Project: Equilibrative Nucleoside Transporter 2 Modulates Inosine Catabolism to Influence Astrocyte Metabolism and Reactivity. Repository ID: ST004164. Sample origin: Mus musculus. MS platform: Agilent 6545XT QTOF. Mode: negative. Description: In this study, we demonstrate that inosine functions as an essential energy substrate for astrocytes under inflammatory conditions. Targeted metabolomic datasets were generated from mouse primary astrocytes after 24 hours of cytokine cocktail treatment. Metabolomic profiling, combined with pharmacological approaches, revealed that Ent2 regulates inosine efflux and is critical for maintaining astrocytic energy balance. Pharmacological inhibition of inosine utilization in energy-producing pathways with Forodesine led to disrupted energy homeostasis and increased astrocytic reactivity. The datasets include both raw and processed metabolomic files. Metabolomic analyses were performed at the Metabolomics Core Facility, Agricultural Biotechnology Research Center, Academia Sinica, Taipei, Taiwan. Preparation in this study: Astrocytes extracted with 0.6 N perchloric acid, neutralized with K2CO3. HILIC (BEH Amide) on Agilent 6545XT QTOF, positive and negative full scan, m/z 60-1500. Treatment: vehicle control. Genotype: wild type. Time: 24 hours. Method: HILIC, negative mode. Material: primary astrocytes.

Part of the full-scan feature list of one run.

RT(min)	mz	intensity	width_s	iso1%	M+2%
11.35	396.9	9.8e2	15	-	-
11.35	120.0	6.3e2	3	-	-
11.35	163.1	5.3e2	54	-	-
11.36	466.8	5.3e2	44	-	-
11.38	360.9	6.4e2	26	-	-
11.38	397.0	1.0e3	5	29	-
11.38	434.1	4.1e2	12	-	-
11.39	471.2	4.1e2	46	-	-
11.40	336.9	2.6e3	28	-	-
11.40	79.0	1.1e3	5	-	-
11.40	335.9	7.0e2	22	-	-
11.41	237.6	5.0e2	13	-	-
11.41	471.2	4.6e2	11	-	-
11.41	451.6	4.3e2	24	-	-
11.41	66.0	4.1e2	27	-	-
11.42	474.8	4.4e2	32	-	-
11.43	463.0	7.3e2	6	-	-
11.43	197.0	1.4e3	3	-	-
11.43	337.9	6.7e2	21	-	-
11.43	251.0	6.2e2	32	-	-
11.43	550.1	5.0e2	79	-	-
11.43	411.1	4.6e2	14	-	-
11.44	120.0	7.7e2	6	-	-
11.45	258.9	7.3e2	143	-	-
11.45	467.0	6.5e2	43	-	-
11.45	475.0	4.1e2	10	-	-
11.46	381.7	5.0e2	52	-	-
11.47	164.0	1.9e3	70	-	-
11.47	197.0	1.7e3	2	-	-
11.47	416.1	7.1e2	70	-	-
11.48	396.9	8.1e2	7	-	-
11.48	281.5	5.8e2	88	-	-
11.48	344.0	4.8e2	132	-	-
11.48	338.9	4.5e2	26	-	-
11.49	147.0	1.1e3	96	-	-
11.49	456.1	6.7e2	36	-	-
11.49	372.1	5.8e2	54	-	-
11.49	396.4	4.3e2	17	-	-
11.50	79.0	8.5e2	2	-	-
11.50	463.4	4.7e2	26	-	-
11.50	97.0	4.2e2	6	-	-
11.51	312.1	4.0e2	11	-	-
11.52	197.0	1.5e3	41	-	-
11.52	120.0	6.6e2	3	-	-
11.52	544.4	6.5e2	52	-	-
11.52	301.0	6.5e2	35	-	-
11.53	435.1	3.5e3	120	-	-
11.53	623.1	4.7e2	70	-	-
11.53	445.0	4.0e2	10	-	-
11.53	463.1	8.8e2	8	-	-
11.53	467.0	7.5e2	25	-	-
11.53	79.0	6.1e2	6	-	-
11.54	608.1	5.6e2	92	-	-
11.55	489.1	5.8e2	46	-	-
11.56	265.1	9.7e2	250	-	-
11.56	303.5	8.2e2	70	-	-
11.57	483.7	1.3e3	91	-	-
11.57	484.4	5.1e2	84	-	-
11.57	382.1	4.2e2	41	-	-
11.57	334.0	4.1e2	9	-	-
11.58	436.1	8.1e2	77	-	-
11.58	463.0	7.4e2	3	-	-
11.58	120.0	6.6e2	3	-	-
11.58	373.1	4.0e2	56	-	-
11.58	234.0	7.3e2	8	-	-
11.58	550.4	5.8e2	56	-	-
11.58	347.1	5.3e2	24	-	-
11.59	259.6	1.6e3	91	-	-
11.59	512.6	4.7e2	12	-	-
11.59	237.6	4.1e2	30	-	-
11.60	426.1	8.2e2	68	-	-
11.60	423.1	4.9e2	16	-	-
11.61	396.9	4.7e2	12	-	-
11.61	426.6	4.0e2	53	-	-
11.62	489.4	7.9e2	53	-	-
11.63	234.0	9.2e2	10	-	-
11.63	489.7	6.4e2	61	-	-
11.63	404.1	5.1e2	45	-	-
11.63	440.6	4.4e2	10	-	-
11.64	396.4	4.0e2	9	-	-
11.65	463.0	8.0e2	3	-	-
11.65	617.1	6.6e2	55	-	-
11.65	471.3	5.0e2	34	-	-
11.66	189.0	8.3e2	134	-	-
11.66	469.1	7.8e2	70	-	-
11.66	208.0	7.1e2	61	-	-
11.66	120.0	7.0e2	30	-	-
11.67	233.0	5.3e2	86	-	-
11.68	544.8	6.0e2	62	-	-
11.69	471.6	3.9e2	8	-	-
11.70	347.1	4.8e2	22	-	-
11.71	417.1	7.8e2	132	-	-
11.71	352.4	4.1e2	10	-	-
11.71	425.6	4.0e2	11	-	-
11.72	451.6	5.2e2	42	-	-
11.73	469.4	5.5e2	85	-	-
11.73	460.1	4.8e2	45	-	-
11.73	475.1	4.1e2	23	-	-
11.74	484.1	1.0e3	73	-	-
11.74	467.1	7.1e2	22	-	-
